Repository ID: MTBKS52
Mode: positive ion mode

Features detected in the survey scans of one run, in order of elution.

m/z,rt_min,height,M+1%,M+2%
155.005,0.09,2.5e1,-,-
158.967,0.11,4.1e1,-,-
182.963,0.14,9.1e0,-,-
128.955,0.16,3.0e1,-,-
140.970,0.16,7.1e0,-,-
135.946,0.19,1.3e1,-,-
118.948,0.19,1.0e1,-,-
114.971,0.19,8.1e0,-,-
142.967,0.20,1.6e1,-,-
107.075,0.23,6.1e0,-,-
102.097,0.26,1.8e1,-,-
139.964,0.29,1.3e1,-,-
186.962,0.29,1.3e1,-,-
135.950,0.30,1.3e1,-,-
128.958,0.31,2.5e1,-,-
118.946,0.33,1.3e1,-,-
130.974,0.36,2.7e1,-,-
142.965,0.37,2.1e1,-,-
163.942,0.37,8.1e0,-,-
158.009,0.39,7.1e0,-,-
114.973,0.40,1.0e1,-,-
102.093,0.43,2.0e1,-,-
143.961,0.44,1.5e1,-,-
186.958,0.44,1.4e1,-,-
118.948,0.44,1.0e1,-,-
155.001,0.45,1.9e1,-,-
158.965,0.46,4.4e1,-,-
158.004,0.46,7.1e0,-,-
241.886,0.46,6.1e0,-,-
117.936,0.49,1.5e1,-,-
145.936,0.53,2.1e1,-,-
112.959,0.53,6.1e0,-,-
118.948,0.56,1.1e1,-,-
143.964,0.57,1.6e1,-,-
117.939,0.57,1.3e1,-,-
135.947,0.57,1.1e1,-,-
118.943,0.57,1.0e1,-,-
102.095,0.57,1.6e1,-,-
159.970,0.59,9.1e0,-,-
145.961,0.61,1.1e1,-,-
107.962,0.63,6.1e0,-,-
117.944,0.63,1.1e1,-,-
128.956,0.66,1.7e1,-,-
129.141,0.66,7.1e0,-,-
142.964,0.67,1.7e1,-,-
135.944,0.67,1.1e1,-,-
327.900,0.70,4.4e1,-,-
189.102,0.70,3.6e1,-,-
728.855,0.70,3.2e1,-,-
172.070,0.70,2.3e1,-,-
611.901,0.71,5.2e1,-,-
557.860,0.71,5.2e1,-,-
123.046,0.71,5.0e1,-,-
481.858,0.71,4.7e1,-,-
558.866,0.71,4.6e1,-,-
497.915,0.71,4.4e1,-,-
868.829,0.71,3.2e1,-,-
753.865,0.71,3.2e1,-,-
872.793,0.71,3.0e1,-,-
242.006,0.71,3.0e1,-,-
115.995,0.71,2.9e1,-,-
117.949,0.71,2.8e1,-,-
110.312,0.71,2.8e1,-,-
678.834,0.71,2.4e1,-,-
866.840,0.71,2.2e1,-,-
843.816,0.71,2.0e1,-,-
797.805,0.71,1.8e1,-,-
1015.775,0.71,1.4e1,-,-
610.890,0.72,5.3e1,-,-
416.876,0.72,5.2e1,-,-
450.903,0.72,5.2e1,-,-
498.909,0.72,5.0e1,-,-
147.054,0.72,4.6e1,-,-
615.866,0.72,4.5e1,-,-
529.871,0.72,4.3e1,-,-
754.862,0.72,4.0e1,-,-
583.899,0.72,3.7e1,-,-
585.892,0.72,3.7e1,-,-
116.990,0.72,3.1e1,-,-
272.947,0.72,2.8e1,-,-
133.001,0.72,2.5e1,-,-
941.781,0.72,1.9e1,-,-
588.818,0.72,1.9e1,-,-
840.842,0.72,1.4e1,-,-
102.025,0.72,1.2e1,-,-
100.029,0.73,5.0e1,-,-
483.859,0.73,4.4e1,-,-
171.070,0.73,4.1e1,-,-
927.812,0.73,1.8e1,-,-
244.878,0.74,5.2e1,-,-
636.840,0.74,1.1e1,-,-
1055.457,0.79,4.1e1,-,-
120.067,0.85,5.2e1,-,-
310.829,0.85,5.2e1,-,-
203.056,0.88,5.3e1,-,-
159.053,0.89,3.3e1,-,-
109.031,0.92,5.1e1,-,-
1032.310,0.93,4.9e1,-,-
115.043,0.93,3.8e1,-,-
1038.335,0.93,3.5e1,-,-
475.184,0.94,5.3e1,-,-
268.107,0.94,4.8e1,-,-
744.088,0.94,4.1e1,43,-
613.157,0.94,3.9e1,-,-
396.035,0.94,3.0e1,-,-
106.054,0.94,1.7e1,-,-
396.045,0.95,3.7e1,-,-
414.044,0.95,2.3e1,-,-
805.179,0.96,3.6e1,-,-
798.145,0.96,3.0e1,-,-
157.016,0.96,2.2e1,-,-
874.082,0.96,1.8e1,-,-
219.034,0.96,2.1e1,-,-
499.109,0.97,3.8e1,-,-
861.126,0.97,3.0e1,-,-
743.030,0.97,2.1e1,-,-
169.014,0.98,4.8e1,-,-
244.997,0.98,4.2e1,-,-
143.040,0.98,2.4e1,-,-
455.024,0.99,4.8e1,-,-
501.048,0.99,3.9e1,-,-
227.021,0.99,3.7e1,-,-
1239.169,0.99,3.4e1,-,-
553.060,0.99,3.3e1,-,-
897.073,1.00,3.1e1,-,-
174.891,1.00,2.0e1,-,-
385.090,1.00,1.8e1,-,-
995.053,1.01,1.9e1,-,-
184.078,1.01,1.6e1,-,-
899.043,1.01,1.6e1,-,-
591.009,1.01,1.5e1,-,-
554.960,1.01,2.1e1,-,-
278.036,1.01,1.8e1,-,-
219.028,1.02,1.7e1,-,-
275.997,1.03,2.7e1,-,-
776.109,1.04,3.2e1,-,-
1201.229,1.04,2.8e1,-,-
230.991,1.04,2.2e1,-,-
145.053,1.04,2.1e1,-,-
531.061,1.05,2.2e1,-,-
325.118,1.06,2.2e1,-,-
738.147,1.07,2.1e1,-,-
455.113,1.07,1.7e1,-,-
499.122,1.08,3.4e1,-,-
230.996,1.08,2.4e1,-,-
529.086,1.08,7.1e0,-,-
169.013,1.10,1.1e1,-,-
106.058,1.10,7.1e0,-,-
265.017,1.11,2.8e1,-,-
591.042,1.11,7.3e0,-,-
185.005,1.12,6.1e0,-,-
102.058,1.13,1.7e1,-,-
333.971,1.13,1.2e1,-,-
537.077,1.14,1.0e1,-,-
177.963,1.14,8.1e0,-,-
277.976,1.15,5.0e1,-,-
115.042,1.15,1.3e1,-,-
248.046,1.15,6.1e0,-,-
321.967,1.16,2.4e1,-,-
231.979,1.16,1.6e1,-,-
138.052,1.16,9.1e0,-,-
393.984,1.17,1.4e1,-,-
242.988,1.18,1.7e1,-,-
111.040,1.18,1.3e1,-,-
494.008,1.18,1.0e1,-,-
185.946,1.18,6.3e0,-,-
149.068,1.19,8.1e0,-,-
275.995,1.21,2.7e1,-,-
134.044,1.22,2.0e1,-,-
363.005,1.23,3.7e1,-,-
174.890,1.23,7.1e0,-,-
397.059,1.23,1.2e1,-,-
557.117,1.23,1.0e1,-,-
116.039,1.23,7.1e0,-,-
110.013,1.24,1.1e1,-,-
105.112,1.24,9.1e0,-,-
138.057,1.24,8.9e0,-,-
293.070,1.24,6.1e0,-,-
139.005,1.25,2.9e1,-,-
134.048,1.26,2.1e1,-,-
263.962,1.26,1.2e1,-,-
120.072,1.26,9.1e0,-,-
189.043,1.27,1.5e1,-,-
143.033,1.27,1.1e1,-,-
115.039,1.28,1.9e1,-,-
102.094,1.28,1.6e1,-,-
230.995,1.29,3.2e1,-,-
113.966,1.29,1.4e1,-,-
169.015,1.29,1.2e1,-,-
396.033,1.30,3.1e1,-,-
511.130,1.30,8.1e0,-,-
543.114,1.31,3.9e1,-,-
115.044,1.32,2.9e1,-,-
101.027,1.32,2.1e1,-,-
109.027,1.32,1.3e1,-,-
145.968,1.32,1.2e1,-,-
461.197,1.32,1.0e1,-,-
407.022,1.32,9.1e0,-,-
161.096,1.33,4.8e1,-,-
130.090,1.33,2.7e1,-,-
